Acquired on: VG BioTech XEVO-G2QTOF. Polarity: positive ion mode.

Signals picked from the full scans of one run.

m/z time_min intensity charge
138.480 13.21 1.6e2 -
102.009 13.21 1.5e2 -
131.963 13.21 1.5e2 -
202.956 13.23 2.2e2 -
163.936 13.23 1.9e2 -
90.505 13.23 1.9e2 -
210.929 13.23 1.9e2 -
180.987 13.23 1.4e2 -
202.948 13.24 2.4e2 -
112.953 13.24 1.8e2 -
199.988 13.25 3.2e2 -
258.885 13.25 2.7e2 -
275.893 13.25 1.3e2 -
156.965 13.26 3.6e2 -
141.980 13.27 1.7e2 -
138.480 13.27 1.4e2 -
149.926 13.27 1.2e2 -
117.933 13.28 1.4e2 -
96.960 13.29 3.8e2 -
184.961 13.29 1.5e2 -
186.981 13.30 3.1e2 -
140.994 13.30 1.8e2 -
183.988 13.33 2.0e2 -
128.970 13.33 1.8e2 -
202.948 13.34 2.8e2 -
154.994 13.34 2.6e2 -
131.968 13.34 1.8e2 -
139.985 13.36 1.4e2 -
187.964 13.36 1.3e2 -
193.930 13.37 2.1e2 -
163.936 13.37 1.5e2 -
111.966 13.37 1.4e2 -
154.990 13.37 3.1e2 -
258.891 13.37 2.8e2 1
161.968 13.38 1.7e2 -
236.937 13.38 1.6e2 -
172.957 13.39 1.9e2 -
145.922 13.39 1.5e2 -
142.963 13.40 3.0e2 -
111.985 13.40 1.4e2 -
149.930 13.40 1.2e2 -
159.963 13.41 5.3e2 1
143.960 13.42 4.7e2 -
241.885 13.42 1.7e2 -
186.978 13.42 1.7e2 -
200.975 13.42 1.4e2 -
275.896 13.43 2.0e2 -
184.960 13.47 1.6e2 -
112.955 13.47 1.3e2 -
182.960 13.48 3.1e2 -
139.962 13.49 5.4e2 -
131.927 13.49 1.2e2 -
156.969 13.49 2.3e2 -
102.012 13.50 1.9e2 -
161.969 13.50 1.4e2 -
172.978 13.51 2.1e2 -
143.958 13.52 5.7e2 -
263.863 13.52 1.3e2 -
107.949 13.52 2.0e2 -
187.958 13.52 1.4e2 -
146.937 13.53 3.0e2 -
117.931 13.54 2.8e2 -
182.963 13.54 2.1e2 -
193.929 13.54 1.6e2 -
276.898 13.55 1.5e2 -
136.953 13.56 1.6e2 -
180.986 13.56 1.5e2 -
147.933 13.56 1.3e2 -
275.887 13.56 1.3e2 -
145.929 13.57 3.1e2 -
128.969 13.57 2.0e2 -
154.963 13.57 1.8e2 -
186.982 13.58 2.4e2 -
156.963 13.58 2.2e2 -
183.963 13.58 1.3e2 -
163.939 13.60 4.4e2 -
145.953 13.60 2.9e2 -
193.933 13.60 1.4e2 -
114.963 13.60 1.4e2 -
111.022 13.60 1.3e2 -
140.996 13.61 2.0e2 -
130.006 13.61 1.9e2 -
154.992 13.61 1.7e2 -
258.884 13.62 2.5e2 -
241.881 13.62 1.8e2 -
184.984 13.63 3.4e2 -
163.941 13.64 4.9e2 -
171.991 13.64 1.7e2 -
130.011 13.66 2.1e2 -
169.969 13.66 1.9e2 -
183.963 13.66 1.2e2 -
154.968 13.66 1.4e2 -
187.966 13.66 1.3e2 -
107.951 13.67 2.6e2 -
154.965 13.68 2.0e2 -
156.960 13.68 1.6e2 -
131.969 13.68 1.4e2 -
158.000 13.68 3.1e2 -
154.988 13.68 1.9e2 -
171.993 13.68 1.8e2 -
142.957 13.70 2.6e2 -
182.959 13.70 2.4e2 -
263.869 13.70 1.4e2 -
156.963 13.71 1.6e2 -
182.965 13.71 2.5e2 -
154.991 13.71 2.0e2 -
96.963 13.71 1.3e2 -
130.005 13.72 1.9e2 -
163.939 13.73 5.2e2 -
117.933 13.73 3.0e2 -
130.010 13.73 1.7e2 -
169.979 13.73 1.5e2 -
172.983 13.73 1.4e2 -
156.967 13.73 2.6e2 -
241.880 13.76 1.5e2 -
193.928 13.76 1.4e2 -
246.862 13.76 1.6e2 -
100.931 13.76 1.3e2 -
213.922 13.77 1.3e2 -
158.002 13.78 2.7e2 -
263.866 13.78 1.7e2 -
161.969 13.78 1.5e2 -
184.959 13.79 1.4e2 -
171.991 13.80 1.8e2 -
100.930 13.80 1.4e2 -
139.963 13.81 5.1e2 1
183.987 13.81 2.1e2 -
146.936 13.82 5.0e2 -
164.946 13.82 2.6e2 -
145.953 13.82 2.2e2 -
187.968 13.82 1.4e2 -
133.925 13.83 1.2e2 -
100.933 13.84 1.3e2 -
183.987 13.85 1.5e2 -
241.879 13.85 1.4e2 -
145.929 13.87 2.9e2 -
161.969 13.87 1.6e2 -
133.950 13.87 1.3e2 -
154.966 13.88 2.3e2 -
97.968 13.88 4.7e2 -
143.960 13.91 4.6e2 -
139.962 13.91 4.6e2 -
193.928 13.93 1.9e2 -
158.006 13.93 1.8e2 -
183.988 13.93 1.3e2 -
117.938 13.93 1.3e2 -
187.963 13.94 2.0e2 -
100.929 13.94 1.8e2 -
169.981 13.94 1.3e2 -
161.966 13.94 1.8e2 -
156.967 13.96 2.2e2 -
126.953 13.96 1.2e2 -
258.883 13.96 1.9e2 -
154.969 13.97 2.2e2 -
114.965 13.97 1.4e2 -
146.935 13.98 3.9e2 -
164.950 13.98 2.0e2 -
163.939 13.98 4.7e2 -
143.965 13.98 1.6e2 -
182.962 13.99 2.1e2 -
116.947 13.99 1.5e2 -
136.952 14.00 4.2e2 -
97.970 14.00 2.2e2 -
163.965 14.00 1.4e2 -
153.127 14.00 1.2e2 -
164.947 14.01 2.6e2 -
158.001 14.02 2.0e2 -
131.973 14.02 1.3e2 -
158.005 14.06 2.2e2 -
117.936 14.06 2.4e2 -
131.930 14.06 1.3e2 -
154.966 14.07 2.1e2 -
193.932 14.07 1.5e2 -
184.985 14.10 2.9e2 1
161.970 14.11 1.8e2 -
106.989 14.11 1.3e2 -
258.890 14.11 1.2e2 -
136.953 14.12 3.2e2 -
99.970 14.12 1.6e2 -
163.964 14.13 1.8e2 -
128.972 14.13 1.5e2 -
182.963 14.13 2.1e2 -
187.963 14.13 1.7e2 -
193.931 14.13 1.4e2 -
96.961 14.14 1.6e2 -
161.965 14.14 1.4e2 -
102.012 14.15 1.2e2 -
163.939 14.15 4.8e2 -
156.964 14.16 1.6e2 -
182.959 14.16 2.1e2 -
130.007 14.18 3.0e2 -
184.982 14.18 2.4e2 -
263.864 14.18 1.4e2 -
96.959 14.18 1.4e2 -
241.880 14.18 1.4e2 -
97.968 14.19 2.8e2 -
130.009 14.19 1.6e2 -
187.959 14.21 1.7e2 -
169.974 14.21 1.4e2 -
159.971 14.22 3.0e2 -
